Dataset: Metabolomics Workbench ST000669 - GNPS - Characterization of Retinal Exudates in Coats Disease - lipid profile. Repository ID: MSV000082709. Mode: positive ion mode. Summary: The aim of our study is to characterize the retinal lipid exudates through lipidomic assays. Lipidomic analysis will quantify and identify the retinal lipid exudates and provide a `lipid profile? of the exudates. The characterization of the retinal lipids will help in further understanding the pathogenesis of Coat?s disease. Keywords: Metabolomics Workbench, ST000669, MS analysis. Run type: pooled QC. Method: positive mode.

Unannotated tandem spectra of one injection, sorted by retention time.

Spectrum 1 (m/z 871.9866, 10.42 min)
184.074	13
243.209	5
313.262	4
551.499	6
572.480	5
572.581	6
573.479	35
574.486	13
575.505	100
577.511	37
599.501	62
601.523	7
784.569	26
784.600	13
837.739	6
854.731	10
855.722	21
855.766	7

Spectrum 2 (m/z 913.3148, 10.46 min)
591.535	1
599.497	1
601.511	2
603.529	2
607.855	2
608.860	24
609.866	29
610.871	24
611.878	16
612.883	9
613.889	4
614.884	1
894.866	3
913.318	100

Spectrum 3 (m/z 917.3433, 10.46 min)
611.878	9
612.883	86
613.890	56
614.895	6
917.340	100

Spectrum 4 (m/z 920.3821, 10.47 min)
612.882	2
613.891	30
614.893	83
615.897	100
616.899	4

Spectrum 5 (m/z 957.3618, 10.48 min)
59.062	6
74.098	1
88.112	1
575.503	1
577.536	1
578.516	3
603.532	1
614.880	2
615.918	1
939.758	1
957.360	100

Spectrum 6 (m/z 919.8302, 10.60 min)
59.062	5
577.512	9
579.536	2
603.528	7
612.886	4
613.888	51
614.892	100
615.893	9
902.886	3
919.829	83

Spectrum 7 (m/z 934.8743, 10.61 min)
60.083	1
88.113	3
102.128	33
589.558	1
613.887	1
629.917	3
876.691	1
916.903	1
917.758	1
917.787	1
917.921	1
931.782	1
934.866	100

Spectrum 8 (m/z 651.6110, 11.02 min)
95.088	2
107.087	1
125.128	2
179.176	2
207.206	1
215.172	4
243.212	1
259.240	2
261.107	3
283.270	1
287.274	3
363.312	3
363.330	11
369.350	31
375.316	10
564.382	2
564.406	6
651.605	100

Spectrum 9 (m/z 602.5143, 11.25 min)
88.112	62
212.122	19
427.303	5
483.340	2
585.157	2
602.511	100

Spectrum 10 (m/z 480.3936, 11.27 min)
88.112	100
89.116	32
90.117	3
339.290	7
372.965	3
384.993	3
463.351	3
463.387	3
480.393	66

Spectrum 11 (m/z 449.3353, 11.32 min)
59.062	82
59.090	3
102.126	6
149.027	4
449.338	100

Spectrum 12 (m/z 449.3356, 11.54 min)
59.062	80
102.128	2
388.945	3
449.340	100

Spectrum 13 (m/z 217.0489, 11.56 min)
54.988	5
97.993	15
98.976	96
98.997	3
111.120	7
115.963	9
116.987	6
127.076	3
157.014	7
158.012	100
173.077	6
175.981	9
175.987	4
176.019	21

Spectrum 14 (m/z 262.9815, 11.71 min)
82.998	6
98.976	7
101.007	19
101.949	6
104.993	37
105.025	5
142.032	5
142.976	6
143.017	13
143.054	24
161.064	11
162.005	9
162.039	6
180.981	11
203.075	23
203.111	19
220.973	5
262.980	100

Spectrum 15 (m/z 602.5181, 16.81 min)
88.113	78
212.117	56
441.327	3
483.364	12
537.255	2
602.514	100
